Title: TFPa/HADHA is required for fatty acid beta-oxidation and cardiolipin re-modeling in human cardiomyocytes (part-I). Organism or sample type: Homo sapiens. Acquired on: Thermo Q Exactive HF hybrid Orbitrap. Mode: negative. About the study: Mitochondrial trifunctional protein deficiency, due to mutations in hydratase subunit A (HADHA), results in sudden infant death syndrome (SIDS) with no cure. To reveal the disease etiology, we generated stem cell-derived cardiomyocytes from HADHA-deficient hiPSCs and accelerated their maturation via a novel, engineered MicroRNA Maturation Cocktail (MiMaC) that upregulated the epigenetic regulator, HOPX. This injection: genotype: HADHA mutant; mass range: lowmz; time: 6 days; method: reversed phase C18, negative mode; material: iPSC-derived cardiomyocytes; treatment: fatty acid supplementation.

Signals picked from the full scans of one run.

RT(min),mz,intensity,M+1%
11.55,291.0074,4.1e5,-
11.55,379.1977,3.1e5,-
11.55,383.1746,2.4e5,-
11.55,351.2520,2.4e5,-
11.55,270.9749,2.2e5,-
11.55,174.9539,2.1e5,-
11.55,323.2205,2.1e5,-
11.55,469.2657,1.9e5,-
11.55,116.0242,1.7e5,-
11.55,426.9823,1.6e5,-
11.55,587.5081,1.6e5,-
11.55,258.0802,1.5e5,-
11.55,508.3765,1.4e5,-
11.55,252.9473,1.4e5,-
11.55,311.2955,1.3e5,-
11.55,465.2342,1.2e5,-
11.55,104.9526,1.2e5,-
11.55,139.0502,1.1e5,-
11.56,194.9880,3.5e5,-
11.56,363.2576,2.6e5,-
11.56,277.0282,2.4e5,-
11.56,291.0439,2.0e5,-
11.56,337.2362,1.9e5,-
11.56,334.9505,1.8e5,-
11.56,407.1919,1.7e5,-
11.56,419.2289,1.6e5,-
11.56,243.1237,1.6e5,-
11.56,239.0594,1.3e5,-
11.56,299.1499,1.2e5,-
11.57,245.0685,3.9e5,-
11.57,333.1553,3.2e5,-
11.57,365.2675,2.7e5,-
11.57,341.1277,2.5e5,-
11.57,317.1606,2.3e5,-
11.57,246.0613,2.1e5,-
11.57,316.9843,2.0e5,-
11.57,187.0968,1.5e5,-
11.57,352.2129,1.5e5,-
11.57,141.0472,1.4e5,-
11.57,185.0422,1.4e5,-
11.57,166.9829,1.3e5,-
11.57,274.1814,1.3e5,-
11.57,440.9975,1.2e5,-
11.58,255.0726,3.7e5,-
11.58,212.0557,2.4e5,-
11.58,180.9722,1.2e5,-
11.58,140.9862,1.2e5,-
11.58,116.9333,1.2e5,-
11.58,317.1065,1.1e5,-
11.59,172.9571,1.7e5,-
11.59,111.0187,1.4e5,-
11.59,212.0153,6.2e5,-
11.59,391.3188,2.0e5,-
11.59,363.2026,1.9e5,-
11.59,287.1145,1.7e5,-
11.59,321.1555,1.6e5,-
11.59,349.2415,1.5e5,-
11.59,199.1699,1.2e5,-
11.59,359.0313,1.2e5,-
11.59,212.0472,1.2e5,-
11.59,421.2084,1.2e5,-
11.59,245.9836,1.2e5,-
11.59,391.1418,1.1e5,-
11.60,269.0883,8.2e5,-
11.60,276.9917,7.1e5,-
11.60,212.1288,7.1e5,-
11.60,166.0320,6.2e5,10
11.60,394.2879,3.2e5,-
11.60,302.9690,1.5e5,-
11.60,141.0454,1.4e5,-
11.60,345.1557,1.3e5,-
11.60,391.4254,1.3e5,-
11.60,319.1400,1.3e5,-
11.60,335.0512,1.1e5,-
11.61,298.1300,3.9e5,-
11.61,109.0395,2.9e5,-
11.61,128.0035,2.7e5,-
11.61,241.1078,2.3e5,-
11.61,209.0665,1.9e5,-
11.61,412.9669,1.6e5,-
11.61,156.9898,1.6e5,-
11.61,373.1867,1.5e5,-
11.61,226.0540,1.4e5,-
11.61,256.9592,1.3e5,-
11.61,133.0396,1.3e5,-
11.61,217.1075,1.2e5,-
11.61,206.9436,1.2e5,-
11.61,288.9961,1.2e5,-
11.61,240.1058,1.2e5,-
11.61,315.1451,1.1e5,-
11.61,136.0505,1.1e5,-
11.62,142.0192,8.8e5,18
11.62,393.2952,7.7e5,-
11.62,262.9762,6.0e5,-
11.62,358.9948,3.5e5,-
11.62,330.9637,3.0e5,-
11.62,337.3115,2.4e5,-
11.62,140.9848,2.2e5,-
11.62,185.0813,1.7e5,-
11.62,305.1606,1.7e5,-
11.62,405.2129,1.5e5,-
11.62,215.8976,1.4e5,-
11.62,449.2394,1.4e5,-
11.62,208.3529,1.4e5,-
11.62,380.2723,1.2e5,-
11.62,348.9664,1.1e5,-
11.62,141.0521,5.3e5,-
11.62,395.1920,1.9e5,-
11.62,391.4323,1.4e5,-
11.62,266.9630,1.4e5,-
11.62,615.5397,1.3e5,-
11.62,361.1869,1.3e5,-
11.62,332.2702,1.3e5,-
11.62,511.2756,1.3e5,-
11.62,477.2704,1.3e5,-
11.62,320.9349,1.2e5,-
11.62,123.0552,1.1e5,-
11.63,316.1041,5.9e5,-
11.63,226.0902,2.6e5,-
11.63,212.0555,1.9e5,-
11.63,273.1346,1.7e5,-
11.63,248.9604,1.5e5,-
11.63,157.0108,1.3e5,-
11.63,157.9697,1.2e5,-
11.64,507.3752,4.4e5,-
11.64,132.0192,2.8e5,-
11.64,157.0508,1.6e5,-
11.64,578.4171,1.4e5,-
11.64,125.0420,1.2e5,-
11.65,391.2589,1.6e5,-
11.66,212.9253,2.4e5,-
11.66,211.2266,2.0e5,-
11.67,185.9105,1.8e5,-
11.67,128.0341,1.4e5,-
11.67,211.2297,1.4e5,-
11.67,212.0483,1.3e5,-
11.68,139.0059,6.8e5,-
11.68,116.9712,5.9e5,-
11.68,116.9196,3.0e5,-
11.68,160.9785,1.9e5,-
11.69,492.3622,8.2e5,-
11.69,116.9332,1.2e5,-
11.70,226.9627,1.6e5,-
11.70,299.0062,1.4e5,-
11.71,820.6436,1.6e5,32
11.72,114.9351,2.8e5,-
11.72,1001.8075,1.7e5,-
11.72,340.9401,1.4e5,-
11.72,493.3602,2.0e5,-
11.73,143.9903,3.4e5,-
11.74,212.1000,1.2e5,-
11.76,212.1335,6.9e5,-
11.76,212.9275,2.3e5,-
11.76,211.2264,2.0e5,-
11.76,122.0347,1.6e5,-
11.76,208.3514,1.5e5,-
11.76,391.2592,1.4e5,-
11.79,805.6251,1.7e5,-
11.80,212.0556,2.5e5,-
11.80,212.9245,1.4e5,-
11.82,220.0197,2.9e5,-
11.84,212.0523,1.4e5,-
11.84,208.3537,1.3e5,-
11.88,212.0169,7.4e5,-
11.89,370.2440,2.8e5,-
11.89,211.2275,2.4e5,-
11.89,212.9261,2.2e5,-
11.90,391.3186,1.9e5,-
11.90,389.2910,1.8e5,-
11.90,403.3068,1.7e5,-
11.90,215.8994,1.7e5,-
11.90,128.0341,1.6e5,-
11.92,160.9785,2.3e5,-
11.92,481.3309,2.3e5,-
11.92,395.2655,1.4e5,-
11.92,605.4469,1.3e5,-
11.93,158.9381,3.5e5,-
11.93,508.3754,1.3e5,-
11.93,391.1484,1.3e5,-
11.93,212.1335,6.1e5,-
11.94,705.5535,2.4e5,-
11.95,212.0933,2.1e5,-
11.95,158.9664,1.3e5,-
11.96,380.2725,1.1e5,-
11.97,130.9505,1.3e5,-
11.97,141.0522,2.3e5,-
11.97,159.0107,1.5e5,-
11.97,212.0970,1.3e5,-
11.98,212.0591,3.4e5,-
12.00,1001.8067,2.5e5,-
12.00,777.5931,2.1e5,64
12.00,941.7849,1.7e5,-
12.00,305.0231,1.7e5,-
12.00,391.1444,1.3e5,-
12.00,821.6429,1.2e5,-
12.00,577.4149,3.1e5,-
12.00,341.1277,1.2e5,-
12.01,116.9196,4.6e5,-
12.02,368.2473,7.8e5,-
12.02,394.2880,2.6e5,-
12.02,340.9402,1.8e5,-
12.04,391.3119,1.4e5,-
12.04,820.6433,2.7e5,-
12.04,359.1535,2.4e5,-
12.04,1075.8496,1.7e5,-
12.04,620.4642,1.6e5,-
12.05,119.9458,6.9e5,-
12.05,391.4288,1.3e5,-
12.06,1014.8275,1.1e5,-
12.07,819.6407,3.4e5,-
12.07,891.6793,1.9e5,76
12.07,885.9392,1.2e5,-
12.07,1073.8464,2.8e5,83
12.07,212.0554,2.3e5,-
12.07,405.2675,1.2e5,-
12.08,211.2274,1.7e5,-
12.08,391.4337,1.5e5,-
12.08,1101.8785,1.4e5,88
12.10,395.1923,1.7e5,-
12.10,578.4176,1.4e5,-
12.10,215.8962,1.4e5,-
12.11,212.0158,6.8e5,-
12.11,212.0590,3.4e5,-
12.11,212.0931,2.5e5,-
12.11,465.3253,2.3e5,-
12.11,1013.8267,1.4e5,-
12.11,118.9230,1.2e5,-
12.11,394.2631,6.4e5,-
12.11,1116.8961,4.2e5,-
12.11,619.4622,4.0e5,-
12.11,297.1528,2.2e5,-
12.11,615.5396,1.6e5,-
12.11,913.9706,1.4e5,75
12.11,575.1375,1.3e5,-
12.11,1002.8115,1.2e5,-
12.11,325.3110,1.2e5,-
12.11,157.0108,1.1e5,-
12.12,212.0193,7.1e5,-
12.12,933.7273,2.0e5,91
12.12,1057.8762,1.6e5,-
12.12,927.9861,1.5e5,-
12.12,351.2518,1.3e5,-
12.13,212.0551,2.3e5,-
12.14,1115.8938,5.1e5,-
12.14,159.0124,1.5e5,-
12.14,1118.8962,1.3e5,-
12.14,928.9894,1.1e5,-
12.15,1055.8730,3.1e5,74
12.15,201.9401,1.2e5,-
12.15,216.8800,1.2e5,-
12.17,100.9514,1.3e5,-
12.17,214.0643,1.1e5,-
12.17,1117.8970,2.6e5,-
12.17,121.9428,2.5e5,-
12.17,212.9268,1.8e5,-
12.17,100.9284,1.3e5,-
12.17,956.0172,1.2e5,-
12.17,100.9362,1.2e5,-
12.18,143.0702,2.1e5,-
12.20,970.0325,1.7e5,75
12.20,407.2836,1.4e5,-
12.20,957.0205,1.3e5,-
12.20,189.8607,1.2e5,-
12.21,212.1320,7.0e5,-
12.21,258.2518,3.8e5,-
12.21,121.0283,2.7e5,-
12.21,130.9910,2.1e5,-
12.21,395.1923,1.9e5,-
12.21,508.3758,1.5e5,-
12.21,158.9685,1.3e5,-
12.21,138.0185,1.2e5,-
12.21,587.5084,1.1e5,-
12.21,134.0460,7.8e5,-
12.21,315.1450,1.7e5,-
12.21,375.2028,1.7e5,-
12.21,357.1921,1.2e5,-
12.21,162.8414,1.2e5,-
12.22,137.0597,1.3e5,-
12.22,229.1078,1.2e5,-
12.22,218.9308,1.1e5,-
12.23,158.9666,1.6e5,-
12.23,453.2342,1.4e5,-
12.24,134.0461,8.1e5,-
12.24,100.9503,1.6e5,-
12.24,381.3740,1.5e5,-
12.24,200.9969,1.2e5,-
12.25,407.1918,2.1e5,-
12.25,363.2026,1.8e5,-
12.25,421.2081,1.7e5,-
12.25,431.2288,1.5e5,-
12.25,100.9133,1.5e5,-
12.25,195.1020,1.5e5,-
12.25,343.1761,1.3e5,-
12.25,380.2728,1.3e5,-
12.25,287.1499,1.2e5,-
12.25,603.1699,1.2e5,-
12.25,401.2183,1.2e5,-
12.25,433.2443,1.1e5,-
12.26,998.0639,1.2e5,-
12.26,435.2235,1.2e5,-
12.27,1012.0796,1.7e5,68
12.27,212.9272,1.3e5,-
12.27,158.9821,1.8e5,-
12.28,419.2290,1.6e5,-
12.28,459.3271,1.4e5,-
12.28,217.1076,1.4e5,-
12.29,212.1302,6.5e5,-
12.29,1040.1099,1.5e5,84
12.29,340.2032,1.2e5,-
12.30,211.2290,1.6e5,-
12.30,208.3530,1.2e5,-
12.31,212.0207,5.5e5,-
12.31,269.1394,1.1e5,-
12.31,257.1394,1.5e5,-
12.31,1082.1563,1.1e5,-
12.32,269.2124,2.8e5,-
12.32,282.2520,1.9e5,-
12.33,134.0461,7.6e5,-
12.34,1061.9418,3.4e5,73
12.34,113.9970,2.1e5,-
12.34,114.1085,1.4e5,-
12.34,1097.1771,1.3e5,-
12.35,215.8964,1.2e5,-
12.37,212.0933,2.0e5,-
12.38,212.1331,6.5e5,-
12.38,263.9499,9.3e5,-
12.38,155.0704,5.5e5,-
12.38,241.2170,5.2e5,-
12.38,339.2000,5.0e5,26
12.38,212.0591,3.5e5,-
12.38,265.9470,3.4e5,-
12.38,171.1018,3.4e5,-
12.38,379.2687,2.7e5,-
12.38,215.0918,2.4e5,-
12.38,389.2911,2.3e5,-
12.38,339.3268,2.3e5,-
12.38,245.1029,2.2e5,-
12.38,345.1556,2.2e5,-
12.38,352.2130,2.1e5,-
12.38,437.2394,2.0e5,-
12.38,450.3153,1.9e5,-
12.38,481.3310,1.9e5,-
12.38,331.1763,1.9e5,-
12.38,265.1479,1.9e5,-
12.38,212.9275,1.8e5,-
12.38,361.1871,1.7e5,-
12.38,199.0970,1.6e5,-
12.38,387.2024,1.5e5,-
12.38,423.4208,1.4e5,-
12.38,361.1508,1.4e5,-
12.38,377.1822,1.4e5,-
12.38,1138.2196,1.3e5,101
12.38,221.1544,1.3e5,-
12.38,309.1710,1.3e5,-
12.38,391.2592,1.3e5,-
12.38,461.2395,1.2e5,-
12.38,340.2365,1.2e5,-
12.38,1124.2059,1.2e5,83
12.38,393.2135,1.2e5,-
12.38,236.1051,1.2e5,-
12.38,389.2184,1.1e5,-
12.38,433.2083,1.1e5,-
12.39,146.9859,2.2e5,-
12.39,435.3322,1.8e5,-
12.39,331.1399,1.7e5,-
12.39,405.3042,1.6e5,-
12.39,307.1399,1.4e5,-
12.39,212.9250,1.4e5,-
12.39,212.0967,1.3e5,-
12.39,211.0972,1.3e5,-
12.39,439.2836,1.1e5,-
12.39,299.2592,1.1e5,-
12.40,158.9666,2.0e5,-
12.40,261.1343,1.1e5,-
12.41,204.9399,1.5e5,-
12.41,327.1810,1.4e5,-
12.42,197.0480,3.2e5,-
12.43,150.0009,5.0e5,-
12.43,279.2329,1.6e5,-
12.44,311.1688,8.8e5,-
12.44,223.9844,4.3e5,-
12.44,333.1556,3.7e5,-
12.44,273.1345,3.3e5,-
12.44,403.1975,1.9e5,-
12.44,201.0763,1.7e5,-
12.44,275.1501,1.7e5,-
12.44,253.2171,1.5e5,-
12.44,301.1657,1.3e5,-
12.44,319.1763,1.3e5,-
12.44,172.1416,1.3e5,-
12.44,329.1520,1.2e5,-
12.44,299.2017,1.2e5,-
12.44,411.2885,1.2e5,-
12.44,164.8385,1.2e5,-
12.44,465.2339,1.2e5,-
12.44,227.0922,2.7e5,-
12.44,213.1856,1.8e5,-
12.44,166.0321,1.6e5,-
12.44,359.1712,1.5e5,-
12.44,373.1868,1.5e5,-
